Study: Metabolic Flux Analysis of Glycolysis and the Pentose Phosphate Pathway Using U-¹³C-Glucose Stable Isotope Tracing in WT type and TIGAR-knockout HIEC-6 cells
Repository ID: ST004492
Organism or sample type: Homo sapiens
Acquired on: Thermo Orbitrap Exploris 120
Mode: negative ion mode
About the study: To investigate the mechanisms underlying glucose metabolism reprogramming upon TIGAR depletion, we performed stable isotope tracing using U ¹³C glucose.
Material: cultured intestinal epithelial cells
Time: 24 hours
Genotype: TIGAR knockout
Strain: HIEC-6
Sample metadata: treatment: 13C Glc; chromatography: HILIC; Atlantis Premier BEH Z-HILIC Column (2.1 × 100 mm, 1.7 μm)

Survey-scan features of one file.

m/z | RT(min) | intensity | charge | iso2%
119.947 | 0.02 | 3.3e5 | - | -
135.895 | 0.02 | 4.5e5 | - | -
146.966 | 0.02 | 4.3e5 | - | -
141.017 | 0.03 | 8.3e5 | - | -
144.866 | 0.04 | 3.1e5 | - | -
73.030 | 0.04 | 3.0e5 | - | -
136.892 | 0.05 | 1.1e6 | - | -
135.895 | 0.05 | 4.5e5 | - | -
114.949 | 0.05 | 2.7e5 | - | -
159.939 | 0.06 | 5.4e5 | - | -
161.914 | 0.06 | 2.9e5 | - | -
194.906 | 0.06 | 1.8e6 | - | -
165.837 | 0.06 | 7.8e5 | - | -
142.925 | 0.06 | 3.7e5 | - | -
144.866 | 0.06 | 3.1e5 | - | -
167.834 | 0.08 | 2.7e5 | - | -
144.866 | 0.09 | 3.2e5 | - | -
192.856 | 0.09 | 2.1e5 | - | -
141.017 | 0.10 | 7.8e5 | - | -
135.895 | 0.10 | 4.4e5 | - | -
159.939 | 0.10 | 5.3e5 | - | -
168.989 | 0.10 | 5.4e5 | - | -
146.966 | 0.11 | 4.2e5 | - | -
142.925 | 0.13 | 3.5e5 | - | -
161.914 | 0.13 | 2.7e5 | - | -
144.866 | 0.14 | 3.2e5 | - | -
118.927 | 0.14 | 2.7e5 | 1 | -
168.989 | 0.15 | 5.5e5 | - | -
142.925 | 0.15 | 3.6e5 | - | -
161.914 | 0.15 | 2.9e5 | - | -
136.892 | 0.16 | 1.2e6 | - | -
135.895 | 0.16 | 4.2e5 | - | -
154.947 | 0.17 | 2.2e5 | - | -
142.925 | 0.17 | 3.6e5 | - | -
168.989 | 0.18 | 5.4e5 | - | -
118.927 | 0.19 | 3.0e5 | - | -
135.895 | 0.19 | 3.9e5 | - | -
119.947 | 0.19 | 3.3e5 | - | -
161.914 | 0.19 | 2.7e5 | - | -
168.989 | 0.20 | 5.5e5 | - | -
141.017 | 0.20 | 7.5e5 | - | -
144.866 | 0.20 | 3.3e5 | - | -
146.966 | 0.21 | 4.5e5 | - | -
119.947 | 0.22 | 3.2e5 | - | -
168.989 | 0.23 | 5.7e5 | - | -
73.029 | 0.23 | 2.9e5 | - | -
114.949 | 0.23 | 2.7e5 | - | -
135.895 | 0.23 | 3.8e5 | - | -
119.947 | 0.25 | 3.0e5 | - | -
144.866 | 0.26 | 3.2e5 | - | -
161.914 | 0.27 | 2.6e5 | - | -
154.947 | 0.28 | 2.4e5 | - | -
141.017 | 0.28 | 8.3e5 | - | -
99.926 | 0.29 | 2.3e5 | - | -
146.966 | 0.31 | 4.8e5 | - | -
119.947 | 0.32 | 3.4e5 | - | -
141.017 | 0.32 | 8.1e5 | - | -
154.947 | 0.33 | 2.5e5 | - | -
144.866 | 0.33 | 3.6e5 | - | -
136.892 | 0.34 | 1.8e6 | - | -
141.017 | 0.34 | 8.3e5 | - | -
159.939 | 0.34 | 7.7e5 | - | -
142.925 | 0.34 | 4.9e5 | - | -
161.936 | 0.34 | 2.5e5 | - | -
407.295 | 0.34 | 4.0e5 | 1 | -
167.834 | 0.34 | 3.2e5 | - | -
409.311 | 0.34 | 3.0e5 | 1 | -
661.439 | 0.34 | 2.9e5 | 1 | -
407.248 | 0.34 | 2.3e5 | - | -
489.278 | 0.34 | 2.0e6 | 1 | -
242.176 | 0.34 | 7.1e5 | - | -
443.247 | 0.34 | 5.1e5 | 1 | -
293.175 | 0.34 | 2.6e5 | 1 | -
192.856 | 0.34 | 2.3e5 | - | -
433.140 | 0.34 | 2.2e5 | - | -
417.322 | 0.35 | 2.0e6 | 1 | 6
573.208 | 0.35 | 1.2e6 | 1 | -
388.155 | 0.35 | 9.6e5 | 1 | -
114.934 | 0.35 | 7.0e5 | - | -
343.170 | 0.35 | 5.1e5 | 1 | -
99.926 | 0.35 | 4.1e5 | - | -
555.286 | 0.35 | 4.0e5 | 1 | -
161.914 | 0.35 | 4.0e5 | - | -
114.949 | 0.35 | 3.9e5 | - | -
529.120 | 0.35 | 2.5e5 | - | -
149.010 | 0.35 | 2.4e5 | - | -
602.153 | 0.35 | 2.4e5 | 1 | -
194.906 | 0.35 | 2.1e6 | - | -
457.226 | 0.35 | 1.6e6 | 1 | 16
163.840 | 0.35 | 1.6e6 | - | -
135.895 | 0.35 | 1.5e6 | - | -
389.291 | 0.35 | 1.5e6 | - | -
819.518 | 0.35 | 1.4e6 | 1 | 25
165.837 | 0.35 | 1.4e6 | - | -
848.535 | 0.35 | 1.2e6 | 1 | 17
455.191 | 0.35 | 1.2e6 | 1 | -
434.266 | 0.35 | 8.7e5 | 1 | -
483.222 | 0.35 | 6.9e5 | 1 | -
871.522 | 0.35 | 6.4e5 | 1 | -
860.534 | 0.35 | 6.0e5 | 1 | -
118.927 | 0.35 | 5.1e5 | - | -
233.155 | 0.35 | 5.0e5 | - | -
144.866 | 0.35 | 4.9e5 | - | -
839.487 | 0.35 | 4.6e5 | 1 | -
817.503 | 0.35 | 4.3e5 | 1 | -
381.247 | 0.35 | 3.8e5 | - | -
91.022 | 0.35 | 3.8e5 | - | -
157.123 | 0.35 | 3.6e5 | - | -
454.195 | 0.35 | 3.5e5 | - | -
843.518 | 0.35 | 3.2e5 | - | -
186.114 | 0.35 | 2.9e5 | - | -
585.208 | 0.35 | 2.8e5 | 1 | -
367.358 | 0.35 | 2.1e5 | - | -
465.304 | 0.35 | 2.1e5 | - | -
301.166 | 0.36 | 1.0e6 | - | -
277.166 | 0.36 | 8.7e5 | - | -
410.222 | 0.36 | 7.1e5 | 1 | 33
205.160 | 0.36 | 6.6e5 | - | -
250.145 | 0.36 | 6.5e5 | - | -
841.503 | 0.36 | 6.5e5 | 1 | -
132.900 | 0.36 | 4.7e5 | - | -
413.197 | 0.36 | 4.6e5 | 1 | -
367.231 | 0.36 | 4.3e5 | 1 | -
146.863 | 0.36 | 3.0e5 | - | -
341.179 | 0.36 | 2.9e5 | - | -
513.122 | 0.36 | 2.8e5 | - | -
427.200 | 0.36 | 2.7e5 | - | -
390.240 | 0.36 | 2.3e5 | - | -
966.430 | 0.36 | 2.0e5 | - | -
311.296 | 0.36 | 1.0e6 | - | -
365.342 | 0.36 | 7.2e5 | - | -
337.311 | 0.36 | 5.9e5 | - | -
465.289 | 0.36 | 4.8e5 | - | -
137.892 | 0.36 | 4.1e5 | - | -
353.216 | 0.36 | 3.7e5 | - | -
337.206 | 0.36 | 3.5e5 | - | -
297.047 | 0.36 | 3.4e5 | - | -
321.211 | 0.36 | 3.0e5 | - | -
475.262 | 0.36 | 2.7e5 | - | -
338.315 | 0.36 | 2.5e5 | - | -
700.437 | 0.36 | 2.3e5 | - | -
658.517 | 0.37 | 1.8e6 | 1 | 12
697.468 | 0.37 | 8.0e5 | 1 | -
613.541 | 0.37 | 4.6e5 | 1 | -
390.294 | 0.37 | 3.1e5 | - | -
381.232 | 0.37 | 2.3e5 | - | -
630.485 | 0.37 | 1.8e6 | 1 | -
309.280 | 0.37 | 1.4e6 | 1 | 19
211.134 | 0.37 | 8.3e5 | 1 | -
295.264 | 0.37 | 5.1e5 | - | -
656.501 | 0.37 | 4.8e5 | 1 | -
353.200 | 0.37 | 4.5e5 | - | -
670.441 | 0.37 | 4.5e5 | - | -
585.510 | 0.37 | 4.0e5 | - | -
73.029 | 0.37 | 3.9e5 | - | -
460.224 | 0.37 | 3.9e5 | - | -
331.264 | 0.37 | 3.9e5 | - | -
383.190 | 0.37 | 3.8e5 | - | -
589.518 | 0.37 | 2.8e5 | - | -
825.538 | 0.37 | 2.5e5 | - | -
355.264 | 0.37 | 2.4e5 | - | -
224.028 | 0.38 | 1.3e6 | - | -
239.060 | 0.38 | 1.3e6 | - | -
341.270 | 0.38 | 8.2e5 | - | -
395.244 | 0.38 | 8.1e5 | 1 | -
309.174 | 0.38 | 7.4e5 | - | -
561.486 | 0.38 | 6.5e5 | - | -
868.606 | 0.38 | 5.2e5 | - | -
297.280 | 0.38 | 4.4e5 | - | -
891.594 | 0.38 | 3.6e5 | - | -
295.296 | 0.38 | 3.5e5 | - | -
381.241 | 0.38 | 3.3e5 | - | -
850.596 | 0.38 | 3.2e5 | 1 | -
70.816 | 0.38 | 3.1e5 | - | -
373.045 | 0.38 | 3.0e5 | - | -
297.302 | 0.38 | 2.8e5 | - | -
824.581 | 0.38 | 2.6e5 | - | -
895.616 | 0.38 | 2.6e5 | - | -
467.305 | 0.38 | 2.4e5 | - | -
194.082 | 0.38 | 2.4e5 | - | -
840.577 | 0.38 | 8.8e5 | 1 | -
363.252 | 0.38 | 7.1e5 | - | -
171.103 | 0.38 | 5.7e5 | - | -
852.612 | 0.38 | 4.6e5 | 1 | -
167.144 | 0.38 | 2.2e5 | - | -
844.521 | 0.38 | 2.1e5 | - | -
183.012 | 0.38 | 2.0e5 | - | -
844.608 | 0.38 | 1.5e6 | 1 | 23
450.359 | 0.38 | 1.2e6 | - | -
157.024 | 0.38 | 1.2e6 | - | -
869.602 | 0.38 | 9.8e5 | 1 | -
669.437 | 0.38 | 8.8e5 | - | -
338.239 | 0.38 | 7.4e5 | - | -
432.192 | 0.38 | 6.6e5 | - | -
307.264 | 0.38 | 5.7e5 | 1 | -
842.592 | 0.38 | 5.2e5 | - | -
796.549 | 0.38 | 4.7e5 | 1 | -
892.605 | 0.38 | 4.6e5 | 1 | -
814.560 | 0.38 | 4.0e5 | - | -
411.239 | 0.38 | 4.0e5 | - | -
